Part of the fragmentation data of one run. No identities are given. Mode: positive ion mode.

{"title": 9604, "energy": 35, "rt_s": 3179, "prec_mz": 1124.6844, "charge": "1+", "mz": [994.627, 995.660, 1038.677, 1065.654, 1066.615, 1096.635, 1105.662, 1106.641], "intensity": [32, 68, 34, 374, 1000, 31, 80, 255]}

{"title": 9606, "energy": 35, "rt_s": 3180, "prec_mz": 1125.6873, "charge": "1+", "mz": [864.599, 865.570, 995.528, 996.603, 1038.671, 1039.771, 1066.153, 1066.889, 1067.718, 1096.745, 1097.753, 1106.648, 1107.704], "intensity": [25, 23, 74, 74, 30, 40, 235, 1000, 901, 33, 41, 213, 296]}

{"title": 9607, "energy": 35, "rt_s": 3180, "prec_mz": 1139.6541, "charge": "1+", "mz": [1010.503, 1053.579, 1081.560, 1111.545, 1121.584], "intensity": [35, 39, 1000, 27, 403]}

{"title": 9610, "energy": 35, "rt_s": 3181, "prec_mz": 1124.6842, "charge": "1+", "mz": [863.500, 864.609, 994.559, 995.583, 1037.632, 1038.659, 1065.650, 1066.600, 1095.692, 1096.664, 1105.626, 1106.613], "intensity": [21, 22, 67, 65, 30, 43, 784, 1000, 26, 34, 186, 264]}

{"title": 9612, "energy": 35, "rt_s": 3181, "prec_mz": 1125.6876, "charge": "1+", "mz": [864.473, 995.653, 996.628, 1038.693, 1039.611, 1065.889, 1066.645, 1067.620, 1096.700, 1097.690, 1106.671, 1107.665], "intensity": [21, 57, 49, 37, 35, 97, 853, 1000, 45, 30, 219, 249]}

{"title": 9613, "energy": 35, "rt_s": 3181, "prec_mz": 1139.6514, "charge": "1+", "mz": [1010.676, 1053.619, 1081.578, 1111.704, 1121.557], "intensity": [37, 31, 1000, 33, 373]}

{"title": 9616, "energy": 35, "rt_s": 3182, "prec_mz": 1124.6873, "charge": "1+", "mz": [994.642, 995.691, 1038.636, 1065.664, 1066.617, 1096.770, 1105.854, 1106.681], "intensity": [33, 77, 34, 368, 1000, 30, 109, 207]}

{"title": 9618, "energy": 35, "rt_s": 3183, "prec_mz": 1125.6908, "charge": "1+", "mz": [899.758, 995.042, 995.729, 996.712, 1038.779, 1039.698, 1066.052, 1066.807, 1067.670, 1096.615, 1097.768, 1106.653, 1107.669], "intensity": [21, 24, 38, 67, 30, 39, 147, 734, 1000, 29, 41, 177, 341]}

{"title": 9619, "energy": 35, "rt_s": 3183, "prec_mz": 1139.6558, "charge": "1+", "mz": [1010.467, 1053.620, 1081.589, 1082.521, 1111.719, 1121.594], "intensity": [47, 31, 1000, 30, 27, 388]}

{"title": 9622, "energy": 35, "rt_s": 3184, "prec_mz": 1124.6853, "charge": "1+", "mz": [994.635, 995.611, 1038.550, 1065.652, 1066.634, 1095.662, 1096.734, 1105.647, 1106.659], "intensity": [46, 64, 36, 550, 1000, 22, 49, 134, 300]}

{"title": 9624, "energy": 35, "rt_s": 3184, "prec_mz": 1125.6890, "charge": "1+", "mz": [995.554, 996.610, 1038.625, 1039.658, 1066.596, 1067.612, 1068.477, 1096.639, 1097.642, 1106.601, 1107.699], "intensity": [69, 73, 31, 40, 871, 1000, 21, 30, 33, 196, 284]}

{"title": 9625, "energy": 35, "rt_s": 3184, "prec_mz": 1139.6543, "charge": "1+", "mz": [1010.654, 1053.628, 1081.566, 1082.614, 1111.651, 1121.020, 1121.625], "intensity": [40, 24, 1000, 24, 30, 30, 378]}

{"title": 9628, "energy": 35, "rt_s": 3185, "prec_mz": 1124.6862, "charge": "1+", "mz": [863.693, 994.554, 995.579, 1037.603, 1038.611, 1065.616, 1066.606, 1095.628, 1096.723, 1105.622, 1106.632], "intensity": [22, 73, 66, 30, 36, 1000, 938, 34, 32, 223, 250]}

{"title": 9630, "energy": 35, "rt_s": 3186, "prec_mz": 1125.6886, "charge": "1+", "mz": [995.634, 996.513, 1039.711, 1066.592, 1067.637, 1097.734, 1106.499, 1107.621], "intensity": [33, 65, 31, 387, 1000, 26, 62, 286]}

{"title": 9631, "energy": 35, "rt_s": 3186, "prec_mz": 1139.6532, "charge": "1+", "mz": [1010.477, 1053.639, 1081.585, 1111.546, 1121.566], "intensity": [41, 25, 1000, 27, 383]}

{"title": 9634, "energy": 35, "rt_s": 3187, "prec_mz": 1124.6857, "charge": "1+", "mz": [863.590, 994.573, 995.592, 1037.699, 1038.687, 1065.679, 1066.644, 1067.607, 1095.602, 1096.688, 1105.668, 1106.616], "intensity": [23, 59, 61, 31, 40, 805, 1000, 27, 32, 29, 166, 248]}

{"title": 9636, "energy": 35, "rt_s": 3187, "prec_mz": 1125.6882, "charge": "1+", "mz": [995.640, 996.591, 1039.570, 1066.574, 1067.609, 1096.968, 1097.797, 1106.598, 1107.656], "intensity": [38, 55, 29, 638, 1000, 21, 22, 155, 262]}

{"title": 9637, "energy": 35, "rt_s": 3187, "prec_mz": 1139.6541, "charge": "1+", "mz": [1010.448, 1053.616, 1081.589, 1082.527, 1111.680, 1121.583], "intensity": [41, 30, 1000, 36, 26, 383]}

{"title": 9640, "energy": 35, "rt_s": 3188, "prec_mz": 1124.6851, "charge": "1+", "mz": [863.510, 864.511, 994.484, 995.582, 1037.648, 1038.626, 1065.622, 1066.610, 1067.687, 1096.670, 1105.644, 1106.650], "intensity": [25, 22, 61, 71, 30, 43, 715, 1000, 28, 40, 156, 252]}

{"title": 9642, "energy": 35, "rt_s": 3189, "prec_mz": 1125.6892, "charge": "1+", "mz": [864.539, 995.660, 996.656, 1038.688, 1039.675, 1065.973, 1066.679, 1067.648, 1096.660, 1097.638, 1106.651, 1107.657], "intensity": [24, 72, 53, 40, 31, 166, 1000, 843, 38, 28, 270, 216]}

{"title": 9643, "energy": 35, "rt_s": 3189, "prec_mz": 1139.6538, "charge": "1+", "mz": [1010.567, 1053.587, 1081.541, 1111.663, 1121.639], "intensity": [39, 27, 1000, 30, 380]}

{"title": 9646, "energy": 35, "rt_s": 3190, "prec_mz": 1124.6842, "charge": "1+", "mz": [863.521, 864.461, 994.569, 995.637, 1037.681, 1038.630, 1065.629, 1066.625, 1095.549, 1096.780, 1105.687, 1106.667], "intensity": [27, 24, 73, 74, 32, 36, 976, 1000, 34, 38, 215, 256]}

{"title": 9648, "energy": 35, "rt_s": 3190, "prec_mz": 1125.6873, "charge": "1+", "mz": [995.571, 996.676, 1038.757, 1039.638, 1066.599, 1067.631, 1096.547, 1097.619, 1106.618, 1107.635], "intensity": [61, 66, 24, 36, 849, 1000, 36, 40, 171, 267]}

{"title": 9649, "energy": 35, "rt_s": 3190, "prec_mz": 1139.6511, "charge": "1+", "mz": [1010.554, 1053.541, 1081.567, 1111.673, 1121.660], "intensity": [39, 27, 1000, 27, 393]}

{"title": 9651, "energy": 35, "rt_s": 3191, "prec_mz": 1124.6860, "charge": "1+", "mz": [863.481, 898.617, 994.533, 995.575, 1037.670, 1038.635, 1065.663, 1066.592, 1095.576, 1096.690, 1105.630, 1106.565], "intensity": [27, 24, 75, 73, 34, 39, 1000, 982, 37, 34, 244, 257]}

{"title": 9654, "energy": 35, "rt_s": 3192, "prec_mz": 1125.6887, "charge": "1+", "mz": [995.525, 996.643, 1038.515, 1039.632, 1066.561, 1067.612, 1096.551, 1097.643, 1106.719, 1107.671], "intensity": [45, 51, 21, 37, 744, 1000, 24, 33, 161, 244]}

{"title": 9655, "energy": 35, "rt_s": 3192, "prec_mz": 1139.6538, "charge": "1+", "mz": [1010.516, 1053.554, 1081.604, 1082.615, 1111.643, 1121.598], "intensity": [45, 21, 1000, 28, 25, 368]}

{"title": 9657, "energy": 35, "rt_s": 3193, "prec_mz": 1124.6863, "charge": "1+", "mz": [863.526, 864.537, 898.575, 994.506, 995.577, 1037.635, 1038.643, 1065.668, 1066.605, 1095.605, 1096.731, 1105.639, 1106.597], "intensity": [21, 20, 23, 81, 68, 35, 34, 973, 1000, 40, 39, 220, 256]}

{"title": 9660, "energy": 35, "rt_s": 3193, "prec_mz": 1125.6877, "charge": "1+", "mz": [865.584, 995.783, 996.727, 1039.585, 1066.121, 1066.918, 1067.668, 1097.660, 1106.863, 1107.693], "intensity": [21, 29, 81, 38, 121, 497, 1000, 41, 84, 284]}

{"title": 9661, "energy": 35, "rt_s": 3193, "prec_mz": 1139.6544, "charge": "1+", "mz": [1010.596, 1053.577, 1081.561, 1082.591, 1111.571, 1121.608], "intensity": [33, 29, 1000, 24, 28, 390]}

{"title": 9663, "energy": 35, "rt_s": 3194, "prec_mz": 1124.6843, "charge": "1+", "mz": [863.530, 994.568, 995.611, 1037.648, 1038.659, 1065.638, 1066.625, 1067.688, 1095.554, 1096.716, 1105.635, 1106.639], "intensity": [24, 77, 67, 29, 46, 982, 1000, 22, 33, 42, 232, 269]}

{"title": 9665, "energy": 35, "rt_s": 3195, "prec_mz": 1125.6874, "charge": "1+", "mz": [995.647, 996.633, 1039.638, 1066.549, 1067.630, 1097.596, 1106.583, 1107.599], "intensity": [45, 57, 46, 565, 1000, 44, 107, 271]}

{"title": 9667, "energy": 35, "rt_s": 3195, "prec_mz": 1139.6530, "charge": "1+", "mz": [1010.556, 1053.710, 1081.547, 1082.705, 1111.528, 1121.560], "intensity": [45, 28, 1000, 24, 31, 405]}

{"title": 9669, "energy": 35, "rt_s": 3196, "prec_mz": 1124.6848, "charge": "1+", "mz": [863.505, 994.581, 995.713, 1037.709, 1038.621, 1065.685, 1066.622, 1095.594, 1096.710, 1105.647, 1106.594], "intensity": [32, 83, 79, 33, 46, 988, 1000, 36, 38, 211, 251]}

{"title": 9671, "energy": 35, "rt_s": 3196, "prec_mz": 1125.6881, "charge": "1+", "mz": [864.488, 899.682, 995.631, 996.603, 1038.887, 1039.667, 1063.754, 1066.595, 1067.603, 1096.556, 1097.643, 1106.605, 1107.612], "intensity": [21, 20, 61, 63, 39, 24, 20, 881, 1000, 35, 39, 185, 272]}

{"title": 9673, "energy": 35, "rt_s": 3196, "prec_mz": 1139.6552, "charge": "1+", "mz": [1010.579, 1053.704, 1081.575, 1082.568, 1111.577, 1121.578], "intensity": [39, 34, 1000, 25, 26, 381]}

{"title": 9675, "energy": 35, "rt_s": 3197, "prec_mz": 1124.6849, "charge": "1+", "mz": [864.514, 994.698, 995.594, 1038.562, 1062.803, 1065.736, 1066.633, 1096.568, 1105.589, 1106.587], "intensity": [24, 36, 73, 34, 21, 452, 1000, 43, 70, 288]}

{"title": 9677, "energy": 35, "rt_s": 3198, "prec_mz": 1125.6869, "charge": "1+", "mz": [864.611, 995.854, 996.800, 1038.583, 1039.593, 1065.996, 1066.659, 1067.615, 1096.580, 1097.690, 1106.132, 1106.734, 1107.674], "intensity": [24, 61, 46, 32, 31, 144, 726, 1000, 24, 33, 22, 159, 253]}

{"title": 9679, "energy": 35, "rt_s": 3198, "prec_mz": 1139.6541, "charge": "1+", "mz": [1010.600, 1053.608, 1081.537, 1111.712, 1121.617], "intensity": [35, 24, 1000, 23, 388]}

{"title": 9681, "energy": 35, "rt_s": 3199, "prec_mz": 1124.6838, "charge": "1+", "mz": [994.610, 995.687, 1037.647, 1038.658, 1065.625, 1066.614, 1067.734, 1095.596, 1096.663, 1105.614, 1106.636], "intensity": [58, 69, 32, 34, 797, 1000, 21, 29, 42, 188, 246]}

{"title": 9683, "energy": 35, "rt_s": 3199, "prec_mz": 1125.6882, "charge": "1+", "mz": [865.565, 995.820, 996.790, 1038.623, 1039.668, 1066.085, 1066.845, 1067.687, 1097.694, 1106.810, 1107.701], "intensity": [25, 43, 57, 23, 50, 86, 469, 1000, 37, 78, 308]}

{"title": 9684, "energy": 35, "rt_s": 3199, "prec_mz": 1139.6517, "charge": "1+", "mz": [1010.520, 1053.645, 1081.536, 1082.603, 1111.553, 1120.996, 1121.626], "intensity": [36, 32, 1000, 30, 20, 23, 354]}

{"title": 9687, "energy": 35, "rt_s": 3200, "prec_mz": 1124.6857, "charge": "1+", "mz": [994.747, 995.702, 1038.649, 1065.668, 1066.643, 1067.798, 1096.591, 1105.842, 1106.626], "intensity": [32, 64, 34, 236, 1000, 21, 37, 72, 216]}

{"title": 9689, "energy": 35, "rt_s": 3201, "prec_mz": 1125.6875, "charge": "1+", "mz": [995.657, 996.688, 1038.634, 1039.639, 1066.068, 1066.797, 1067.667, 1096.669, 1097.625, 1106.648, 1107.686], "intensity": [64, 69, 31, 38, 165, 1000, 850, 39, 43, 207, 260]}

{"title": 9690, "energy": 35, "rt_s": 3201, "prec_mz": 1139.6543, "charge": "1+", "mz": [1010.582, 1053.601, 1081.621, 1082.614, 1111.606, 1121.568], "intensity": [39, 22, 1000, 21, 36, 400]}

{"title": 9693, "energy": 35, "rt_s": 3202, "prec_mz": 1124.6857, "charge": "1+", "mz": [863.582, 864.479, 994.568, 995.688, 1037.651, 1038.704, 1065.654, 1066.610, 1095.670, 1096.640, 1105.664, 1106.648], "intensity": [20, 21, 75, 60, 38, 33, 961, 1000, 32, 38, 211, 232]}

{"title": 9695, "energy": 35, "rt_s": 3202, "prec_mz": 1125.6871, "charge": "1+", "mz": [864.512, 899.467, 995.664, 996.640, 1038.774, 1039.671, 1066.058, 1066.765, 1067.676, 1096.642, 1097.701, 1106.592, 1107.626], "intensity": [27, 24, 71, 78, 45, 33, 220, 1000, 861, 35, 48, 230, 266]}

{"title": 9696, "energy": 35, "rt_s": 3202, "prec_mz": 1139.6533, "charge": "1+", "mz": [1010.480, 1053.761, 1081.578, 1082.625, 1111.595, 1121.571], "intensity": [46, 25, 1000, 23, 27, 372]}

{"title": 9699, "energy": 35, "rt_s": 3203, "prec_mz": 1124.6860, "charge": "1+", "mz": [864.458, 994.597, 995.629, 1038.611, 1065.622, 1066.615, 1095.679, 1096.718, 1105.666, 1106.686], "intensity": [25, 40, 59, 40, 524, 1000, 23, 32, 126, 247]}

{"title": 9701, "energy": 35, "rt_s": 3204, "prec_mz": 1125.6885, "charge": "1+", "mz": [995.612, 996.632, 1038.649, 1039.733, 1066.618, 1067.651, 1096.610, 1097.725, 1106.663, 1107.675], "intensity": [72, 60, 27, 39, 1000, 937, 33, 31, 213, 246]}

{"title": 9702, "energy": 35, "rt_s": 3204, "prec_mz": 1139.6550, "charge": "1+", "mz": [1010.705, 1053.588, 1080.962, 1081.586, 1082.732, 1111.731, 1121.620], "intensity": [37, 30, 80, 1000, 23, 27, 429]}

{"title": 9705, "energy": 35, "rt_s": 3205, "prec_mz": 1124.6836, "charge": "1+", "mz": [863.475, 864.496, 994.660, 995.660, 1037.672, 1038.654, 1065.680, 1066.641, 1095.609, 1096.647, 1105.634, 1106.609], "intensity": [20, 23, 65, 77, 29, 43, 968, 1000, 32, 37, 216, 267]}

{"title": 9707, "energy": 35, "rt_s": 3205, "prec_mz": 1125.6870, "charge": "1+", "mz": [864.551, 995.583, 996.552, 1038.671, 1039.630, 1066.604, 1067.628, 1096.630, 1097.684, 1106.657, 1107.646], "intensity": [25, 75, 56, 25, 34, 1000, 805, 41, 33, 213, 238]}

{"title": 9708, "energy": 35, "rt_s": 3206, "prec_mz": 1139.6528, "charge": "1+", "mz": [1010.555, 1053.621, 1081.562, 1082.485, 1111.655, 1121.623], "intensity": [58, 24, 1000, 24, 27, 414]}

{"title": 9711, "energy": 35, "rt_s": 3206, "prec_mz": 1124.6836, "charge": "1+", "mz": [863.528, 994.645, 995.630, 1037.586, 1038.619, 1062.604, 1065.614, 1066.624, 1095.643, 1096.782, 1105.670, 1106.631], "intensity": [21, 39, 60, 24, 35, 21, 688, 1000, 21, 36, 156, 256]}

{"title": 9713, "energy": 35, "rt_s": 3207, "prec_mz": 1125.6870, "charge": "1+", "mz": [864.506, 899.543, 995.624, 996.660, 1038.634, 1039.631, 1066.635, 1067.636, 1096.726, 1097.695, 1106.629, 1107.630], "intensity": [23, 21, 51, 77, 24, 37, 856, 1000, 26, 32, 173, 275]}

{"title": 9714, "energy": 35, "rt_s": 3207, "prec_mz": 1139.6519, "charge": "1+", "mz": [1010.611, 1053.653, 1081.587, 1111.579, 1121.589], "intensity": [42, 28, 1000, 27, 388]}

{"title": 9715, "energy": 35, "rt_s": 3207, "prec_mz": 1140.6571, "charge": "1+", "mz": [1010.623, 1011.579, 1054.519, 1081.575, 1082.602, 1112.631, 1121.629, 1122.588], "intensity": [31, 44, 39, 909, 1000, 34, 318, 393]}

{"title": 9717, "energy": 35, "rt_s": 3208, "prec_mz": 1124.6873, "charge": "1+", "mz": [863.482, 864.607, 994.562, 995.680, 1037.610, 1038.622, 1065.601, 1066.612, 1095.510, 1096.608, 1105.650, 1106.624], "intensity": [20, 21, 67, 72, 28, 40, 817, 1000, 30, 39, 195, 258]}

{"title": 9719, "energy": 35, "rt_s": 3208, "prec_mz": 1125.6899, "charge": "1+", "mz": [995.704, 996.646, 1038.643, 1039.686, 1066.614, 1067.619, 1096.715, 1097.712, 1106.635, 1107.698], "intensity": [64, 44, 32, 32, 1000, 651, 28, 26, 214, 178]}

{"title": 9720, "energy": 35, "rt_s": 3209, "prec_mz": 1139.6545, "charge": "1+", "mz": [1010.571, 1053.464, 1081.523, 1082.681, 1111.734, 1121.641], "intensity": [34, 27, 1000, 28, 36, 380]}

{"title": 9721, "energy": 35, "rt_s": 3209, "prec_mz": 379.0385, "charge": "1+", "mz": [310.069, 310.981], "intensity": [402, 1000]}

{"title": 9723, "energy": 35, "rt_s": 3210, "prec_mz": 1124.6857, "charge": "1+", "mz": [863.439, 898.585, 994.608, 995.569, 1037.676, 1038.666, 1065.755, 1066.680, 1067.617, 1095.656, 1096.710, 1105.771, 1106.686], "intensity": [27, 25, 63, 73, 30, 44, 971, 1000, 22, 36, 35, 211, 249]}

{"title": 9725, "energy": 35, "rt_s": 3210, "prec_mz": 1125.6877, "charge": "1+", "mz": [864.510, 995.660, 996.696, 1038.705, 1039.619, 1066.073, 1066.777, 1067.661, 1096.565, 1097.647, 1106.602, 1107.623], "intensity": [25, 69, 61, 28, 41, 203, 1000, 772, 36, 32, 236, 274]}

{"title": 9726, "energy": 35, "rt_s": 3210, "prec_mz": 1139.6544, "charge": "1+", "mz": [1010.499, 1053.587, 1081.577, 1111.643, 1121.597], "intensity": [37, 22, 1000, 23, 360]}

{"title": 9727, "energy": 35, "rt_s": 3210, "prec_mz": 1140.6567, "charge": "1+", "mz": [1010.565, 1011.607, 1054.702, 1081.627, 1082.600, 1111.578, 1112.561, 1121.626, 1122.629], "intensity": [36, 39, 29, 753, 1000, 22, 32, 261, 418]}

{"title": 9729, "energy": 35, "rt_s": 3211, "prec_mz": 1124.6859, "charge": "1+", "mz": [864.623, 994.609, 995.605, 1038.733, 1065.769, 1066.637, 1067.687, 1096.621, 1105.808, 1106.694], "intensity": [21, 31, 68, 35, 395, 1000, 24, 38, 67, 263]}

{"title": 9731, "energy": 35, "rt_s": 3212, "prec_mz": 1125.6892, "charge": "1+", "mz": [995.602, 996.587, 1039.643, 1066.560, 1067.593, 1068.576, 1097.098, 1097.760, 1106.646, 1107.665], "intensity": [29, 70, 40, 313, 1000, 29, 24, 23, 71, 285]}

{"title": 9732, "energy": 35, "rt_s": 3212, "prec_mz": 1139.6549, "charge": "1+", "mz": [1010.550, 1053.584, 1081.549, 1111.691, 1121.548], "intensity": [38, 28, 1000, 29, 405]}

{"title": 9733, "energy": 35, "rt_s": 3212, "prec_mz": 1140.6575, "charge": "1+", "mz": [1010.567, 1011.672, 1053.570, 1054.612, 1081.593, 1082.630, 1111.729, 1112.617, 1121.669, 1122.649], "intensity": [39, 34, 26, 34, 902, 1000, 22, 28, 352, 399]}

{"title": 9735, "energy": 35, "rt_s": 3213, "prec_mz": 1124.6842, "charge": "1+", "mz": [994.580, 995.614, 1037.588, 1038.697, 1065.590, 1066.613, 1096.746, 1105.633, 1106.621], "intensity": [52, 64, 21, 34, 684, 1000, 30, 173, 238]}

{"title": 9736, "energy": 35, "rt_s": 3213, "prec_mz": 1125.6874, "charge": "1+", "mz": [864.648, 995.696, 996.574, 1038.881, 1039.700, 1066.594, 1067.642, 1096.641, 1097.644, 1106.601, 1107.658], "intensity": [24, 48, 65, 22, 28, 710, 1000, 21, 40, 143, 262]}

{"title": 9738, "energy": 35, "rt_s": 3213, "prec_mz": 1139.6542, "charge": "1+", "mz": [1010.689, 1053.639, 1081.561, 1082.581, 1111.667, 1121.574], "intensity": [45, 28, 1000, 29, 31, 378]}

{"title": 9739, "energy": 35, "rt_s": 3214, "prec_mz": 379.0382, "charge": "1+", "mz": [309.970, 310.961], "intensity": [310, 1000]}

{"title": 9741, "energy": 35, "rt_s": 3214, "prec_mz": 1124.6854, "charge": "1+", "mz": [863.562, 864.554, 994.599, 995.636, 1037.645, 1038.661, 1065.678, 1066.659, 1095.688, 1096.778, 1105.668, 1106.677], "intensity": [30, 23, 68, 72, 29, 40, 835, 1000, 22, 36, 190, 249]}

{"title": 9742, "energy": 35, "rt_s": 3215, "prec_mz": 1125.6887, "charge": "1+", "mz": [864.633, 995.696, 996.725, 1038.520, 1039.619, 1066.578, 1067.635, 1096.690, 1097.703, 1106.655, 1107.689], "intensity": [25, 58, 72, 37, 43, 906, 1000, 27, 27, 205, 274]}

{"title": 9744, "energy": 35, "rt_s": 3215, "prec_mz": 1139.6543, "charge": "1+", "mz": [1010.522, 1053.707, 1081.524, 1111.555, 1121.647], "intensity": [43, 29, 1000, 35, 374]}

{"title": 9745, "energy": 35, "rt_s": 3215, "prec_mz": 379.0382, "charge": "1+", "mz": [310.047, 310.943], "intensity": [389, 1000]}

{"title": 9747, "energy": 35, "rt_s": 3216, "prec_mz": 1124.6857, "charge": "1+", "mz": [864.469, 994.489, 995.586, 1038.579, 1065.719, 1066.668, 1067.654, 1096.803, 1105.780, 1106.647], "intensity": [23, 22, 70, 50, 400, 1000, 25, 36, 78, 258]}

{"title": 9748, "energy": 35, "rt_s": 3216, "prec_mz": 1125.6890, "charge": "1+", "mz": [995.604, 996.657, 1038.672, 1039.596, 1065.836, 1066.630, 1067.615, 1096.673, 1097.662, 1106.635, 1107.651], "intensity": [77, 68, 31, 37, 97, 834, 1000, 30, 48, 181, 283]}

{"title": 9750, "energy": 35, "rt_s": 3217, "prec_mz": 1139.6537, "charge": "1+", "mz": [1010.704, 1053.617, 1081.575, 1082.674, 1111.699, 1121.603], "intensity": [32, 28, 1000, 25, 32, 372]}

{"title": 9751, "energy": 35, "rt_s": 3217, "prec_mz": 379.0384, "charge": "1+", "mz": [310.103, 310.944], "intensity": [443, 1000]}

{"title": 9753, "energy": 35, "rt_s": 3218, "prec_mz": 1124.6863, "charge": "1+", "mz": [864.615, 994.605, 995.590, 1037.657, 1038.645, 1065.637, 1066.646, 1096.645, 1105.820, 1106.668], "intensity": [22, 54, 75, 27, 37, 589, 1000, 39, 161, 215]}

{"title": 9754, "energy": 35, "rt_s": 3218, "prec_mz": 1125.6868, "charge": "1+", "mz": [865.508, 995.667, 996.574, 1038.612, 1039.672, 1065.745, 1066.788, 1067.678, 1096.654, 1097.641, 1106.583, 1107.626], "intensity": [21, 48, 64, 21, 34, 60, 703, 1000, 24, 34, 133, 287]}

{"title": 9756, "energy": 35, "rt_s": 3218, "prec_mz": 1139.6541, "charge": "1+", "mz": [914.630, 1010.511, 1053.686, 1081.585, 1121.578], "intensity": [25, 40, 25, 1000, 377]}

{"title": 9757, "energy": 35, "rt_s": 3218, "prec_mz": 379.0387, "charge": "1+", "mz": [309.978, 310.936], "intensity": [294, 1000]}

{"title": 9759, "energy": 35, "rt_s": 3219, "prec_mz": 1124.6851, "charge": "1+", "mz": [864.543, 994.510, 995.548, 1038.666, 1065.617, 1066.599, 1067.567, 1096.631, 1105.636, 1106.620], "intensity": [22, 45, 54, 39, 500, 1000, 22, 32, 108, 255]}

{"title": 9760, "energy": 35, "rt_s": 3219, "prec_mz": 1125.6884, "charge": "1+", "mz": [864.468, 995.563, 996.607, 1038.752, 1039.638, 1063.607, 1066.624, 1067.617, 1096.632, 1097.633, 1106.634, 1107.663], "intensity": [21, 76, 69, 33, 38, 20, 966, 1000, 31, 36, 189, 262]}

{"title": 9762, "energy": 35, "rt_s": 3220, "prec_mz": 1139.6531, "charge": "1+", "mz": [1010.691, 1053.510, 1081.548, 1082.676, 1111.609, 1121.619], "intensity": [34, 28, 1000, 21, 32, 387]}

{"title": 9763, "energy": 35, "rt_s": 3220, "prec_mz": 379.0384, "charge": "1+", "mz": [310.046, 310.986], "intensity": [362, 1000]}

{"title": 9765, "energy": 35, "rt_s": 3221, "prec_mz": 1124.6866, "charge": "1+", "mz": [863.505, 994.619, 995.584, 1037.736, 1038.664, 1065.664, 1066.631, 1095.527, 1096.719, 1105.680, 1106.651], "intensity": [27, 64, 77, 25, 45, 914, 1000, 30, 42, 236, 260]}

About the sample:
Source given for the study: Brassica oleracea var. capitata
Acquired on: LTQ-FT (Thermo Fisher Scientific)
Run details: cultivar: K7-705; tissue: leaf; organism: Brassica oleracea var. capitata
Data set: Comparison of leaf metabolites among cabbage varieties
